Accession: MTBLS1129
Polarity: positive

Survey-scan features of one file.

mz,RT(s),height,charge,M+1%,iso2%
759.170,162,8.6e3,-,-,-
408.762,162,5.1e3,-,-,-
571.245,162,5.1e3,-,-,-
948.456,162,4.9e3,2,69,-
653.301,162,4.8e3,2,49,-
656.291,162,4.1e3,-,-,-
404.177,162,4.0e3,-,-,-
948.208,162,3.8e3,2,98,-
330.203,162,3.7e3,-,-,-
549.748,163,1.1e4,2,50,-
777.629,163,7.9e3,1,44,-
758.772,163,7.5e3,-,-,-
379.483,163,7.0e3,-,-,-
328.902,163,5.8e3,-,-,-
759.365,163,4.6e3,-,-,-
465.922,163,1.1e4,3,70,-
573.306,163,1.0e4,2,57,-
698.377,163,8.5e3,2,77,-
681.671,163,6.1e3,3,112,-
478.572,163,4.6e3,3,92,-
632.831,163,3.9e3,2,83,-
511.759,164,1.2e4,-,-,-
511.509,164,1.1e4,2,69,-
516.306,164,5.9e3,2,56,-
457.788,164,4.7e3,-,-,-
579.303,164,4.2e3,-,-,-
641.770,164,6.7e3,2,68,-
239.969,164,5.1e3,-,-,-
321.394,164,4.9e3,-,-,-
504.581,164,4.8e3,-,-,-
524.609,164,4.5e3,3,72,-
682.335,164,4.4e3,-,-,-
320.721,164,3.9e3,-,-,-
321.641,164,3.7e3,-,-,-
394.877,164,3.0e4,3,55,-
491.931,164,1.4e4,3,79,-
403.163,164,1.3e4,3,60,-
591.808,164,1.2e4,2,71,-
604.242,164,6.5e3,2,57,-
407.522,164,6.5e3,3,55,-
737.388,164,5.6e3,2,82,-
638.591,164,4.5e3,2,41,-
638.338,164,4.0e3,2,84,-
511.073,164,3.7e3,-,-,-
428.186,165,1.3e4,3,63,-
413.883,165,9.4e3,3,65,-
701.337,165,6.5e3,2,55,-
345.414,165,6.0e3,-,-,-
488.682,165,4.3e3,-,-,-
456.684,165,2.3e4,2,39,-
670.843,165,2.2e4,2,70,-
874.413,165,1.8e4,1,33,12
371.136,165,1.5e4,2,36,-
460.214,165,1.3e4,3,75,-
400.585,165,1.1e4,3,61,-
304.792,165,6.6e3,-,-,-
689.814,165,4.4e3,2,68,-
703.310,165,4.3e3,-,-,-
478.239,165,4.1e3,-,-,-
547.286,165,4.1e3,-,-,-
345.662,165,3.7e3,-,-,-
415.252,165,1.1e4,-,-,-
672.343,165,8.4e3,2,58,-
548.293,165,7.6e3,-,-,-
437.710,165,6.4e3,-,-,-
538.779,165,4.7e3,-,-,-
365.187,165,4.7e3,-,-,-
349.805,165,4.7e3,3,60,-
364.985,165,3.9e3,-,-,-
538.527,165,3.8e3,2,86,-
263.138,166,3.0e4,1,13,-
599.389,166,2.2e4,-,-,-
566.830,166,1.0e4,2,65,-
300.198,166,9.3e3,2,32,-
365.864,166,8.0e3,3,57,-
524.200,166,6.0e3,2,52,-
627.327,166,5.4e3,2,58,-
455.975,166,4.8e3,-,-,-
427.189,166,3.8e3,-,-,-
343.541,166,2.7e4,3,57,-
514.802,166,1.2e4,2,63,-
450.657,166,9.0e3,2,41,-
418.552,166,8.9e3,3,61,-
526.065,166,8.6e3,-,-,-
343.127,166,5.3e3,-,-,-
862.357,166,4.6e3,-,-,-
360.236,166,4.2e3,-,-,-
326.171,166,3.8e3,-,-,-
231.907,166,3.6e3,-,-,-
536.799,166,1.9e4,2,44,-
525.867,166,1.0e4,-,-,-
582.284,166,8.7e3,3,99,-
525.666,166,7.6e3,-,-,-
522.783,166,7.0e3,2,43,-
657.079,166,6.5e3,-,-,-
526.270,166,5.9e3,-,-,-
657.332,166,5.6e3,-,-,-
456.481,166,5.2e3,-,-,-
236.999,166,4.2e3,-,-,-
793.440,167,1.7e4,1,37,-
